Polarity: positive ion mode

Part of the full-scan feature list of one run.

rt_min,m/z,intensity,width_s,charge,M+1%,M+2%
7.89,567.333,5.8e1,3,-,-,-
7.89,638.254,4.8e1,4,1,46,-
8.07,128.957,4.8e1,29,-,-,-
8.13,141.965,1.4e2,122,-,-,-
8.47,158.968,8.1e1,87,-,-,-
8.47,128.959,5.3e1,11,-,-,-
8.58,155.006,4.9e1,15,-,-,-
8.62,158.967,6.1e1,4,-,-,-
8.68,130.973,4.8e1,16,-,-,-
8.95,128.958,4.9e1,13,-,-,-
9.01,432.253,8.9e1,11,-,-,-
9.01,105.074,4.7e1,10,-,-,-
9.02,418.237,9.6e1,10,-,-,-
9.02,388.201,8.4e1,4,-,-,-
9.02,409.173,5.0e1,7,1,32,-
9.02,112.021,4.5e1,44,-,-,-
9.03,387.191,3.1e2,15,1,25,-
9.06,418.231,9.8e1,9,-,-,-
9.06,409.179,5.0e1,9,-,-,-
9.23,432.250,6.9e1,7,-,-,-
9.24,387.194,2.0e2,5,-,-,-
9.26,418.235,7.9e1,8,-,-,-
9.45,158.970,7.6e1,5,-,-,-
9.50,141.966,1.2e2,105,-,-,-
9.52,186.968,4.6e1,11,-,-,-
9.72,158.971,6.3e1,6,-,-,-
9.81,158.969,6.8e1,9,-,-,-
10.00,158.971,5.8e1,23,-,-,-
10.22,353.280,5.7e1,6,-,-,-
10.24,353.284,6.3e1,5,-,-,-
10.29,112.019,6.3e1,4,-,-,-
10.46,694.414,5.3e1,7,1,42,-
10.47,113.970,5.8e1,16,-,-,-
10.47,699.368,5.5e1,6,-,-,-
10.48,353.283,1.2e2,6,1,29,-
10.51,112.022,6.2e1,5,-,-,-
10.60,476.291,8.4e1,12,-,-,-
10.64,518.336,2.6e2,10,1,30,-
10.67,353.285,5.6e1,4,-,-,-
10.84,277.225,1.1e2,13,-,-,-
11.04,333.257,4.9e1,10,-,-,-
11.09,277.228,8.3e1,9,-,-,-
11.09,113.971,5.9e1,41,-,-,-
11.11,277.223,8.4e1,4,1,26,-
11.11,478.308,8.3e1,14,1,30,-
11.17,521.354,8.8e1,14,-,-,-
11.21,113.969,4.9e1,18,-,-,-
11.27,141.967,9.5e1,11,-,-,-
11.37,478.305,1.9e2,10,1,27,-
11.42,520.352,5.7e2,10,1,26,-
11.42,521.352,1.5e2,7,-,-,-
11.49,141.967,8.4e1,52,-,-,-
11.52,353.280,6.7e1,9,-,-,-
11.53,158.969,4.7e1,5,-,-,-
11.63,521.361,8.5e1,9,-,-,-
11.91,484.394,4.9e1,12,1,31,-
11.95,445.329,5.8e1,9,-,-,-
11.97,357.274,6.8e1,8,1,24,-
11.97,396.348,4.5e1,9,-,-,-
11.98,335.290,9.0e1,4,-,-,-
11.98,440.374,5.9e1,12,-,-,-
12.10,496.351,1.3e2,10,-,-,-
12.15,401.297,5.9e1,6,-,-,-
12.15,440.368,4.8e1,6,-,-,-
12.16,113.968,4.7e1,8,-,-,-
12.18,357.272,4.8e1,3,-,-,-
12.39,141.970,8.5e1,6,-,-,-
12.45,522.367,4.9e1,14,-,-,-
12.57,182.979,5.0e1,17,-,-,-
12.72,139.997,5.4e1,5,-,-,-
12.90,141.967,7.5e1,10,-,-,-
13.05,111.525,4.9e1,47,-,-,-
13.31,139.994,7.6e1,20,-,-,-
13.36,311.269,8.9e1,11,-,-,-
13.39,184.995,5.8e1,8,-,-,-
13.42,182.974,4.6e1,5,-,-,-
13.48,139.996,7.8e1,7,-,-,-
13.58,139.992,6.7e1,6,-,-,-
13.67,311.266,5.8e1,7,-,-,-
14.00,184.992,7.4e1,54,-,-,-
14.11,141.000,4.9e1,40,-,-,-
14.12,243.897,5.6e1,5,-,-,-
14.16,243.894,5.6e1,21,-,-,-
14.16,182.969,4.7e1,6,-,-,-
14.22,465.271,8.8e1,28,1,17,-
14.23,447.265,7.9e1,15,-,-,-
14.24,182.973,5.2e1,6,-,-,-
14.26,243.893,5.5e1,3,-,-,-
14.27,141.001,4.5e1,3,-,-,-
14.36,184.994,7.8e1,6,-,-,-
14.42,143.967,6.6e1,66,-,-,-
14.43,182.971,5.0e1,4,-,-,-
14.50,447.260,5.8e1,5,-,-,-
14.51,182.974,4.8e1,7,-,-,-
14.54,184.990,5.9e1,5,-,-,-
14.57,243.893,5.6e1,16,-,-,-
14.58,141.990,4.8e1,7,-,-,-
14.66,637.315,1.3e2,7,1,39,-
14.69,184.992,7.5e1,23,-,-,-
14.69,447.264,5.1e1,6,-,-,-
14.71,141.983,5.2e1,7,-,-,-
14.88,141.002,5.7e1,8,-,-,-
14.93,141.990,4.8e1,8,-,-,-
14.97,284.924,4.6e1,4,-,-,-
14.98,141.986,7.8e1,5,-,-,-
14.98,182.972,7.0e1,5,-,-,-
14.98,223.997,5.1e1,11,-,-,-
14.99,186.985,4.5e1,9,-,-,-
15.05,141.982,1.2e2,5,-,-,-
15.05,140.999,8.1e1,15,-,-,-
15.09,100.016,6.6e1,43,-,-,-
15.09,144.989,5.1e1,8,-,-,-
15.11,145.963,5.1e1,28,-,-,-
15.13,184.992,1.2e2,54,-,-,-
15.13,143.966,1.1e2,15,-,-,-
15.16,141.990,9.9e1,16,-,-,-
15.17,100.512,2.4e2,46,-,-,-
15.18,223.995,5.8e1,4,-,-,-
15.19,243.893,1.1e2,36,1,16,-
15.20,111.020,7.8e2,64,-,-,-
15.20,112.522,9.3e1,45,-,-,-
15.21,101.512,4.6e1,20,-,-,-
15.22,112.020,4.2e2,54,-,-,-
15.22,141.985,1.3e2,4,-,-,-
15.24,139.994,2.0e2,52,-,-,-
15.24,111.525,1.4e2,48,-,-,-
15.24,578.570,4.5e1,5,-,-,-
15.25,143.967,1.1e2,33,-,-,-
15.25,113.021,9.1e1,41,-,-,-
15.26,186.989,5.8e1,43,-,-,-
15.29,141.000,7.5e1,15,-,-,-
15.29,564.565,4.7e1,14,-,-,-
15.30,182.971,8.9e1,41,-,-,-
15.30,115.971,5.6e1,11,-,-,-
15.31,223.998,6.0e1,10,-,-,-
15.36,284.921,5.0e1,20,-,-,-
15.38,538.545,5.5e1,11,-,-,-
15.38,594.610,4.8e1,13,-,-,-
15.38,552.565,4.6e1,4,-,-,-
15.41,113.019,6.1e1,7,-,-,-
15.43,186.991,4.6e1,12,-,-,-
15.44,566.580,4.9e1,11,-,-,-
15.46,115.971,4.8e1,18,-,-,-
15.47,578.574,4.8e1,8,-,-,-
15.50,538.539,4.7e1,11,-,-,-
15.51,552.567,5.9e1,5,-,-,-
15.53,223.994,6.2e1,5,-,-,-
15.53,223.998,4.9e1,15,-,-,-
15.57,536.530,4.6e1,10,-,-,-
15.58,552.559,5.0e1,4,-,-,-
15.58,141.988,6.9e1,5,-,-,-
15.58,618.602,4.7e1,7,-,-,-
15.58,576.553,4.6e1,5,-,-,-
15.61,538.548,4.7e1,3,1,54,-
15.63,590.580,5.7e1,7,-,-,-
15.63,554.575,4.8e1,12,-,-,-
15.65,243.897,7.2e1,6,-,-,-
15.66,141.992,5.8e1,7,-,-,-
15.66,550.543,5.7e1,24,-,-,-
15.67,338.352,2.2e2,10,-,-,-
15.67,184.990,8.4e1,4,-,-,-
15.67,141.001,5.5e1,7,-,-,-
15.68,384.360,6.6e1,5,-,-,-
15.68,524.525,5.2e1,3,-,-,-
15.70,554.583,5.0e1,5,-,-,-
15.70,550.550,5.0e1,4,-,-,-
15.71,182.968,5.8e1,3,-,-,-
15.71,562.546,4.8e1,22,-,-,-
15.72,184.993,7.7e1,22,-,-,-
15.72,763.455,6.0e1,3,-,-,-
15.72,636.651,5.5e1,5,-,-,-
15.72,758.500,5.2e1,2,-,-,-
15.73,566.575,6.0e1,13,-,-,-
15.74,144.987,6.0e1,4,-,-,-
15.74,552.561,5.7e1,9,-,-,-
15.75,620.622,4.5e1,5,-,-,-
15.75,576.554,5.2e1,6,-,-,-
15.76,566.583,5.6e1,3,-,-,-
15.76,182.974,4.8e1,5,-,-,-
15.77,540.566,5.2e1,11,-,-,-
15.78,140.998,5.1e1,4,-,-,-
15.78,608.625,4.9e1,6,-,-,-
15.80,604.595,5.0e1,7,-,-,-
15.80,594.598,5.1e1,7,-,-,-
15.81,592.590,6.8e1,32,-,-,-
15.83,578.583,7.2e1,11,-,-,-
15.84,552.556,6.2e1,10,-,-,-
15.86,590.576,5.6e1,12,-,-,-
15.86,182.970,5.0e1,5,-,-,-
15.86,620.629,5.0e1,20,-,-,-
15.86,536.525,4.6e1,15,-,-,-
15.86,562.543,4.5e1,9,-,-,-
15.90,338.354,7.5e1,5,-,-,-
15.91,182.977,5.3e1,5,-,-,-
15.91,568.590,5.4e1,25,-,-,-
15.93,622.634,5.3e1,9,-,-,-
15.95,284.305,1.4e2,5,-,-,-
15.95,608.623,5.5e1,11,-,-,-
15.95,648.659,4.5e1,16,-,-,-
15.96,566.574,7.8e1,14,-,-,-
